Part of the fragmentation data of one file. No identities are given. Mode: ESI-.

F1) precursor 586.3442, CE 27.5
61.9883|1.00

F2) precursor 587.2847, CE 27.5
389.2543|1.00
301.2020|0.12
587.2812|0.11
61.9883|0.09
59.0138|0.05

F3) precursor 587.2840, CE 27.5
389.2542|1.00
301.2017|0.12
587.2830|0.11
61.9883|0.08
59.0138|0.05
390.2576|0.04

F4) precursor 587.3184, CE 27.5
61.9883|1.00

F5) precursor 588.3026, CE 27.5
309.2072|1.00
253.0926|0.58
291.1963|0.41
61.9882|0.19
197.1177|0.19
59.0138|0.13
281.0829|0.09
211.1332|0.07
282.0854|0.07
454.2035|0.07

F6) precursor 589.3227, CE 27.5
75.0087|1.00

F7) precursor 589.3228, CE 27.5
75.0087|1.00

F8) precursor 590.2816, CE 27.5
61.9883|1.00

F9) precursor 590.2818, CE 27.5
61.9883|1.00

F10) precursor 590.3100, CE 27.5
69.0652|1.00
61.9883|0.84
392.2799|0.49
590.3098|0.43
69.0693|0.34
472.3948|0.24
320.1703|0.22
279.7183|0.22
250.1744|0.21
59.0137|0.20

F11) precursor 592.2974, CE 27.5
61.9883|1.00

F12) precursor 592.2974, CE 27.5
61.9883|1.00

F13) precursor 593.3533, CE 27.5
59.0138|1.00
141.0170|0.90
96.9929|0.09
451.3301|0.06
584.3115|0.04

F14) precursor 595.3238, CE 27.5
390.2639|1.00
329.2357|0.50
251.1310|0.38
472.9391|0.34
251.2800|0.32
265.7368|0.30
78.9144|0.28

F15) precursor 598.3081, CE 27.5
61.9883|1.00

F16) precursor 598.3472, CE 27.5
59.0137|1.00
103.0149|0.89
102.9567|0.04

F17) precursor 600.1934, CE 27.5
61.9883|1.00

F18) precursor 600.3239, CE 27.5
61.9883|1.00

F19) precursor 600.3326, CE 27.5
61.9883|1.00

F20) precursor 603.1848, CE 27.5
61.9883|1.00

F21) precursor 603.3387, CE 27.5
89.0244|1.00
88.9880|0.20

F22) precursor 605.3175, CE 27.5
89.0244|1.00
88.9880|0.99
96.9601|0.54
60.9930|0.18
78.9592|0.15
148.9098|0.07
279.2314|0.05
85.0044|0.05
103.9207|0.05
507.2708|0.04

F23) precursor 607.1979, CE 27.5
78.9590|1.00
607.1976|0.67
152.9959|0.46
196.8947|0.42
179.8923|0.30
116.9285|0.27
115.9208|0.25
236.9259|0.22
180.9000|0.21
100.9335|0.18

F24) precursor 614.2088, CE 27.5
61.9883|1.00
392.2803|0.14

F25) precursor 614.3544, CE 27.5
392.2808|1.00
108.0218|0.15
61.9883|0.09
121.0294|0.08
391.2711|0.08
59.0137|0.07
393.2827|0.07

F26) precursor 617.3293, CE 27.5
59.0138|1.00
103.0150|0.82
96.9603|0.29
465.1366|0.05
222.8521|0.05
303.3298|0.05
182.9167|0.04
226.2123|0.04

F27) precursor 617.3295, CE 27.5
96.9602|1.00
59.0138|0.41
103.0151|0.33
78.9590|0.16
552.6486|0.05
403.4543|0.04
585.1606|0.04
117.9286|0.04
58.9693|0.04

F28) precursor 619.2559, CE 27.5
459.1825|1.00
533.2192|0.54
619.2558|0.50
518.1954|0.41
416.1646|0.16
473.1979|0.13
460.1863|0.10
474.2051|0.08
532.2122|0.05
534.2226|0.04

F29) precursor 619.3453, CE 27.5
59.0138|1.00
103.0149|0.85
96.9601|0.34
78.9592|0.09
124.0015|0.08
152.9953|0.06

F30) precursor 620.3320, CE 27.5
59.0138|1.00
103.0150|0.99

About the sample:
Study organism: Pinellia ternata
Mass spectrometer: Q Exactive
Data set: Reference metabolome of Pinellia ternata, several tissues, redundant spectra removed
